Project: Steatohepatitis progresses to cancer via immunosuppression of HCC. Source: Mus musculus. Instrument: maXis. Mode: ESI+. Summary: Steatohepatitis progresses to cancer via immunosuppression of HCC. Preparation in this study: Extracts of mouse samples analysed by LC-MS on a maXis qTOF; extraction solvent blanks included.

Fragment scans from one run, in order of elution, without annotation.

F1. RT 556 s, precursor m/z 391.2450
strong (>30%): 391.2453
medium (5-30%): 83.0893 88.1209 163.0761 195.1298 227.1892 252.1366 328.1583 337.2012 367.6831

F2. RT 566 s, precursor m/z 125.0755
strong (>30%): 78.0320 80.0445 83.0615 84.9583

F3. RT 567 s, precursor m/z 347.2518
strong (>30%): 347.2528
medium (5-30%): 136.9332 167.0925 193.1174 202.1022 202.1675 294.1510 321.2058 341.2480 345.2495

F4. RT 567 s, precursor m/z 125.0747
strong (>30%): 78.0355 84.0443 84.9596 98.9762 116.9678 117.9583

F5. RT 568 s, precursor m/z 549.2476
strong (>30%): 549.2516
medium (5-30%): 142.0245 184.0733 420.2194 433.2021 434.2047 447.2123 448.2284 521.2593 522.2560

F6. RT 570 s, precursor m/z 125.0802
strong (>30%): 80.0541 84.9587 125.0830

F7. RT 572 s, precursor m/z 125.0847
strong (>30%): 80.0511 81.0444 98.0672

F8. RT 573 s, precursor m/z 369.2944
strong (>30%): 369.2969
medium (5-30%): 172.0301 241.1005 256.9119 299.2121 307.1629 310.7534 329.2000 344.0288 346.6994

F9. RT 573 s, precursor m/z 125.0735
strong (>30%): 78.0330 83.0578 84.9588

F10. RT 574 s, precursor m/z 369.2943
strong (>30%): 369.2967
medium (5-30%): 112.0254 118.0006 137.0610 201.9671 234.9565 293.1801 315.2110 322.2438 367.3819

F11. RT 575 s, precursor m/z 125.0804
strong (>30%): 96.0445

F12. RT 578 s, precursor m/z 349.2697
strong (>30%): 349.2698
medium (5-30%): 313.2039 331.2093
weak (<5%): 83.0876 131.0010 167.0205 231.1428 239.2346 331.2856 347.2521

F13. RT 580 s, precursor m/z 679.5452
strong (>30%): 349.2696 353.2642
medium (5-30%): 331.2140 350.2604 350.7571 354.2697 513.4053 515.3969 515.8893 677.4861

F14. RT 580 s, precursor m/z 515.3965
strong (>30%): 348.2606 350.2569 350.7584
medium (5-30%): 223.0448 231.1438 331.2112 337.2097 348.7629 359.2633 513.4133

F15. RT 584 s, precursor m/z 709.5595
strong (>30%): 353.2657 379.2793
medium (5-30%): 349.2697 354.2668 363.2633 363.7700 380.2827 528.4031 541.4164 541.9149

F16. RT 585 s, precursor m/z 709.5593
strong (>30%): 353.2647 379.2779
medium (5-30%): 184.0693 349.2119 349.2699 350.2790 354.2664 363.2623 380.2821 542.4196

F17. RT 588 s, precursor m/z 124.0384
strong (>30%): 124.0398
medium (5-30%): 96.0439

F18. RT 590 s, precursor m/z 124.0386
strong (>30%): 124.0382 124.0866
medium (5-30%): 123.0591 123.0895
weak (<5%): 123.1173

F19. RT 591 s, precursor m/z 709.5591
strong (>30%): 349.2711 353.2651 379.2796 380.2844
medium (5-30%): 350.2740 354.2647
weak (<5%): 351.2755 381.2878

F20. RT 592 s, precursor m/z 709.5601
strong (>30%): 349.2698 350.2730 353.2640 379.2795
medium (5-30%): 351.2806 354.2655 380.2811
weak (<5%): 381.2912

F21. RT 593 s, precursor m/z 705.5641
strong (>30%): 184.0722 349.2683 379.2793
medium (5-30%): 350.2743 353.2640 703.5748
weak (<5%): 125.0016 349.2141 376.3160 380.2845

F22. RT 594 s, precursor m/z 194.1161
strong (>30%): 194.1148
medium (5-30%): 135.0410 136.0449 148.0951 152.9359 189.1243
weak (<5%): 178.0764

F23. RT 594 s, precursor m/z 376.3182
strong (>30%): 339.2175 376.3165
medium (5-30%): 131.0023 135.1147 155.0108 221.1852 265.2490 334.1477 335.1601 371.0533

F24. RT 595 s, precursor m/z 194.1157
strong (>30%): 135.0436 194.1153
medium (5-30%): 95.0771 153.0635

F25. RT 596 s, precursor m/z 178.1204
strong (>30%): 178.1218
medium (5-30%): 119.0477 119.0826 131.0025 152.0177 160.0691 167.0219

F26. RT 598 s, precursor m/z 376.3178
strong (>30%): 376.3168
medium (5-30%): 93.0696 131.0011 167.1396 222.1222 335.1658 343.0953 370.1942 374.2242
weak (<5%): 155.0040

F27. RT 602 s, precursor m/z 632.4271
strong (>30%): 216.0603
weak (<5%): 95.0525 137.0578 174.0767 217.0592 267.0564 353.1381 357.0627 359.4275 362.1972

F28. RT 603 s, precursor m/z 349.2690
strong (>30%): 349.2711
medium (5-30%): 149.0976 151.0950 175.1028 184.0711 194.1113 235.1120 325.2044 347.2556 347.3155

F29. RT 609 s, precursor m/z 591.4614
strong (>30%): 591.4601
medium (5-30%): 194.0848 293.2054 321.2356 432.1924 446.2090 461.2301 505.2170 533.2578 534.2526

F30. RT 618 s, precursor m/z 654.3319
strong (>30%): 581.2420 637.3051 638.3107
medium (5-30%): 189.1628 239.0506 337.0216 393.0835 525.1780 582.2476 583.2474

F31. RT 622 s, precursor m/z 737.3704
strong (>30%): 101.0710 184.0701
medium (5-30%): 102.0773 124.9989 187.1118 243.9699 637.3094 734.5999 735.4962 735.5626

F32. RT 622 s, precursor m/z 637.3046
strong (>30%): 581.2413 635.4853 637.3051
medium (5-30%): 337.0221 337.2322 393.0842 525.1797 582.2457
weak (<5%): 260.9905 526.1823

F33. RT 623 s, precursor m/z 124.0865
strong (>30%): 124.0395 124.0851
medium (5-30%): 123.0552 123.0949

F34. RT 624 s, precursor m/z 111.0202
strong (>30%): 88.0034 96.0105 97.0106 100.0114 106.0150 107.0137
medium (5-30%): 98.0060 99.9503

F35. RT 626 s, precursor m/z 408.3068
strong (>30%): 220.1652 221.1695 222.1763 250.1804
medium (5-30%): 80.9494 191.1021 248.1578 251.1834 351.2771 393.3142

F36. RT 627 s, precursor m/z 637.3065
strong (>30%): 581.2425 635.4869 637.3041
medium (5-30%): 337.0152 337.2346 393.0837 525.1720 582.2495
weak (<5%): 147.1162 526.1829

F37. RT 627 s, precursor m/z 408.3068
strong (>30%): 81.0197 221.1720 250.1747
medium (5-30%): 94.0253 150.0851 178.1171 220.1650 222.1764 251.1794 266.1748

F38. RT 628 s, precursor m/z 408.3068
strong (>30%): 221.1745 250.1777
medium (5-30%): 81.0191 94.0266 206.1084 222.1775 251.1671 266.1704 316.7716 363.2987

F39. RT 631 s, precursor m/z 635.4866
strong (>30%): 635.4842
medium (5-30%): 337.2345
weak (<5%): 81.0667 321.2409 345.2307 388.2820 549.9014 632.4208 633.4151 633.4675

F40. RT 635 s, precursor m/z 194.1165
strong (>30%): 194.1154
medium (5-30%): 120.0800 135.0472 140.8706 154.9600 163.1133 166.9798 172.9726 182.0993

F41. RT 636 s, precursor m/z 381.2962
strong (>30%): 381.2938
medium (5-30%): 157.0162 239.0544 357.1977 359.2498 373.2749 379.2916 379.7860
weak (<5%): 81.0740 359.1892

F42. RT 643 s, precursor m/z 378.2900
strong (>30%): 341.2414 378.2875
medium (5-30%): 123.0426 223.0448 287.2340 339.2191 341.3098 359.2464 360.3135 365.2910

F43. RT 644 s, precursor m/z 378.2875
strong (>30%): 95.0855 112.0281 130.9984 223.0440 245.1566 268.2706 342.3122 359.2443 360.2577 362.2204

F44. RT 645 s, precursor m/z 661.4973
strong (>30%): 661.4996
medium (5-30%): 125.0985 337.2282 355.2639 383.1491 415.2726 439.1966 495.2574 520.4547 551.3207

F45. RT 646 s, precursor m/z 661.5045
strong (>30%): 661.4963
medium (5-30%): 225.1786 234.1336 318.1303 337.2326 338.2336 355.2111 520.4758 641.5457 659.4804

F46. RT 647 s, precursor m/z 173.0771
strong (>30%): 173.0779
medium (5-30%): 93.9750 128.1068 132.1026 146.0585

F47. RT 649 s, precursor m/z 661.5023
strong (>30%): 337.2333 661.4998
medium (5-30%): 338.2412 524.4965 658.4721
weak (<5%): 360.1877 520.4700 530.0002 551.3289 659.4966

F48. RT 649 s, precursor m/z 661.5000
strong (>30%): 337.2298 661.5007
medium (5-30%): 338.2343 347.2553 348.2603 381.3048 495.2683
weak (<5%): 440.2094 480.3446 524.5037

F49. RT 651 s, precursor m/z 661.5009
strong (>30%): 337.2324 661.5035
medium (5-30%): 338.2360 347.2576 348.2573
weak (<5%): 341.2202 486.3529 495.2678 658.4188 659.4739

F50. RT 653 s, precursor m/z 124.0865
strong (>30%): 124.0855
weak (<5%): 116.9724

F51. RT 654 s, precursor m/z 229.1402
strong (>30%): 229.1402
medium (5-30%): 119.9722 131.9610 146.0948 155.9629 160.0774 163.9641 170.0517 188.9783 190.0947

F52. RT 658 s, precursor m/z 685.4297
strong (>30%): 685.4354
medium (5-30%): 145.0929 287.8458 355.2536 391.2868 403.2306 418.3742 546.4846 677.3316 681.9669

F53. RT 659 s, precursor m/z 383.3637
strong (>30%): 383.3589
medium (5-30%): 131.0683 135.1191 152.9853 186.2282 188.0403 188.2333 230.1540 296.0189 360.1848

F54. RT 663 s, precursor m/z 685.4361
strong (>30%): 355.2574 685.4355
medium (5-30%): 97.1041 147.1131 188.1524 227.1702 353.2659 373.2690 374.2686 683.6381

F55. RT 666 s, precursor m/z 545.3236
strong (>30%): 545.3234
medium (5-30%): 165.0806 198.1755 201.0275 224.8779 446.3260 535.8388 542.5358 543.3808 543.5339

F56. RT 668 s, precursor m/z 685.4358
strong (>30%): 685.4337
medium (5-30%): 355.2618
weak (<5%): 194.0278 227.1682 387.0545 549.8131 609.3939 641.1582 642.4455 664.9042

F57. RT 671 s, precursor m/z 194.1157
strong (>30%): 135.0415 194.1145
medium (5-30%): 80.9483 81.0701 95.0082 113.0436 135.0161 136.0489 153.9583

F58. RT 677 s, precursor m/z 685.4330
strong (>30%): 685.4356
weak (<5%): 184.0718 303.1599 307.0724 313.2693 471.1602 665.4528 682.4547 682.5248 683.5334

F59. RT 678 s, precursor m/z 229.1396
strong (>30%): 229.1366
medium (5-30%): 119.9741 121.0771 133.9884 137.0808 167.9613 184.8908 212.0881

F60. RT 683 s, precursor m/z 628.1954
strong (>30%): 223.0636 225.0398 285.0097 299.0605 355.0694 359.0271 371.0971
medium (5-30%): 297.0787 356.0645 372.0999

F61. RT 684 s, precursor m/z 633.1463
strong (>30%): 633.1487
medium (5-30%): 223.0616 224.0637 285.0080 355.0711 357.0645 371.0967 372.1001 373.0948 494.4877

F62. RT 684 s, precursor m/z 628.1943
strong (>30%): 223.0634 225.0419 299.0586 355.0691 371.0972 372.0967 445.1205
medium (5-30%): 285.0073 356.0690 359.0227

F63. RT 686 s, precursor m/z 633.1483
strong (>30%): 633.1487
medium (5-30%): 225.0418 225.0606 357.0677 358.0634 371.0998 373.1011 374.0968 494.4971 495.4976

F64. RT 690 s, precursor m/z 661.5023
strong (>30%): 661.4995
medium (5-30%): 383.1452 439.2015 440.1973 495.2668 551.3275 607.3939
weak (<5%): 327.0781 441.2068 524.4969

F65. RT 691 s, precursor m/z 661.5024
strong (>30%): 661.4984
medium (5-30%): 327.0777 383.1386 439.1953 484.3094 495.2664 496.2630 551.3325 607.4248 658.4641

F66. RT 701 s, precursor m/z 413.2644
strong (>30%): 413.2669
medium (5-30%): 127.1149 184.0724 212.1195 218.9110 287.9906 301.1385 306.1237 347.8351 390.2281

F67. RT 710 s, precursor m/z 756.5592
strong (>30%): 756.5600
medium (5-30%): 184.0708
weak (<5%): 120.0799 176.9940 216.0620 343.2491 502.3357 512.3138 753.4787 753.5291

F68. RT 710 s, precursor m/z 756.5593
strong (>30%): 756.5598
medium (5-30%): 184.0753
weak (<5%): 158.0992 223.1321 469.3150 512.3069 576.5109 602.1662 657.6048 734.6208

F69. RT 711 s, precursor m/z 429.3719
strong (>30%): 427.2999 429.3687
medium (5-30%): 135.0843 159.0882 190.8976 229.1535 247.8650 393.3573 411.3525 427.3565

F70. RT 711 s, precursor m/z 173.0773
strong (>30%): 173.0765
medium (5-30%): 86.0597 130.0629 158.0728
weak (<5%): 154.9635

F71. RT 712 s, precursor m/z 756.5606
strong (>30%): 756.5590
medium (5-30%): 184.0736
weak (<5%): 201.1149 233.1708 337.2790 339.2850 380.3007 467.3105 753.5817 754.5462

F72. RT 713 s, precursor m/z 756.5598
strong (>30%): 756.5605
medium (5-30%): 184.0715 231.1367 417.2308 502.3372
weak (<5%): 121.0695 384.2585 532.8284 747.8970 754.5706

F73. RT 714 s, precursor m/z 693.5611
strong (>30%): 550.5161 552.5266 553.5403 691.5491
medium (5-30%): 299.2537 534.5229 549.5081 690.5116 690.5405 691.4557

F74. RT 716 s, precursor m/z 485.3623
strong (>30%): 485.3569
medium (5-30%): 162.9981 262.8401 295.3148 299.2580 313.2723 419.1254 424.9661 449.2534 483.3508

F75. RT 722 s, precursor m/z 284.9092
strong (>30%): 129.0915 233.8795 239.8704 251.9111 256.8923 261.8923 263.8880
medium (5-30%): 83.0702 203.8882 225.1867

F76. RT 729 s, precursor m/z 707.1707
strong (>30%): 707.1659
medium (5-30%): 184.0745 355.0696 356.0684 372.1007 373.0888 447.1142 448.1205 551.3245 562.5217

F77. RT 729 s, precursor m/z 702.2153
strong (>30%): 223.0632 225.0418 285.0067 299.0632 355.0712 371.0998 373.0910 559.4647
medium (5-30%): 359.0215 445.1158

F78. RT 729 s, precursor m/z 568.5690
strong (>30%): 300.2873 568.5632
medium (5-30%): 252.2642 264.2688 265.2772 282.2800 312.3252 433.2339 548.5370 566.5508

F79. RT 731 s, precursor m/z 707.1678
strong (>30%): 707.1661
medium (5-30%): 184.0712 225.0573 301.0522 355.0653 447.1217 563.5032 564.5410 566.5516 663.4672

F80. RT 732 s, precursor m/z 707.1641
strong (>30%): 707.1685
medium (5-30%): 184.0682 357.0701 363.1670 371.1094 373.0938 564.5235 566.5488 607.3962 703.5580

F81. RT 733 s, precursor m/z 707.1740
strong (>30%): 707.1700
medium (5-30%): 184.0669 224.0795 299.0617 373.0983 445.1142 562.5133 607.3846 663.4609 705.5073

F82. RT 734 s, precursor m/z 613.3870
strong (>30%): 613.3889
medium (5-30%): 188.1058 377.0245 384.7493 399.2845 571.3817 572.3782 603.3836 611.4131 611.5421

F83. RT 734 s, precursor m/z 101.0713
strong (>30%): 101.0716
medium (5-30%): 100.0731

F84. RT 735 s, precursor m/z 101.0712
strong (>30%): 100.0750 101.0706
medium (5-30%): 100.0121

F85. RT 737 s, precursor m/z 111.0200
strong (>30%): 88.0050 97.0105
medium (5-30%): 79.0004 80.0089 82.9447 89.0037 98.0055 100.0128 101.0118 106.0119

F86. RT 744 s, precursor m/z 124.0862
strong (>30%): 124.0871
weak (<5%): 83.0621

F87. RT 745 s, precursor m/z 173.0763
strong (>30%): 173.0780
medium (5-30%): 130.0622 133.0755

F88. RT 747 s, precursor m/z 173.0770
strong (>30%): 173.0756
medium (5-30%): 130.0553 153.9582 161.0913

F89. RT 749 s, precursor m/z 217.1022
strong (>30%): 217.1061
medium (5-30%): 80.9373 80.9571 90.9752 134.0049 135.9249 169.9464 174.9558
weak (<5%): 185.0911

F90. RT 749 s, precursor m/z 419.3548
strong (>30%): 153.0525
medium (5-30%): 80.9481 154.0549 197.0595 199.0573 281.1729 300.1005 336.1910 377.1712 396.8700

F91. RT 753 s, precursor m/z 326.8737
strong (>30%): 261.8918
medium (5-30%): 133.0996 184.8867 233.8939 235.8913 262.8928 263.8909 279.9102 281.8988 302.9225

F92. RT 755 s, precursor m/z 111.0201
strong (>30%): 97.0101 106.0140
medium (5-30%): 78.9986 88.0040 100.0136 102.8614 109.0162

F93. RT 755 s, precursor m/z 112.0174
strong (>30%): 97.0105 100.0124 106.0158 109.0196
medium (5-30%): 88.0048 89.0136 90.0069 97.9504 98.0077

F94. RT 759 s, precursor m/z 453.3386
strong (>30%): 187.0358 453.3369
medium (5-30%): 177.1614 188.0421 205.0498 216.9185 282.8413 284.8171 302.8217 411.2630

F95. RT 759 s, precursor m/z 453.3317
strong (>30%): 453.3305
medium (5-30%): 137.0497 163.0529 187.0323 284.8095 303.8225 404.7179 419.3364 437.3653 451.3268

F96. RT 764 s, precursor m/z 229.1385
strong (>30%): 229.1394
medium (5-30%): 121.9715 163.9634 184.8902 196.0997
weak (<5%): 119.9719 142.9902 149.0714 160.9912 188.9098

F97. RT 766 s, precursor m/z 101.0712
strong (>30%): 101.0721
medium (5-30%): 89.0019 89.0122

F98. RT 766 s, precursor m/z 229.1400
strong (>30%): 229.1389
medium (5-30%): 124.0586 130.0848 149.0715 167.9634 172.0860 181.9650 188.0722 190.0923 201.9720

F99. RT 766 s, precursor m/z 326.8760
strong (>30%): 233.8940 243.8851 256.8898 261.8900 279.9057
medium (5-30%): 158.9515 158.9669 252.1138 253.9026 263.8727

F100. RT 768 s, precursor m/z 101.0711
strong (>30%): 101.0712
medium (5-30%): 92.9917
weak (<5%): 97.9918
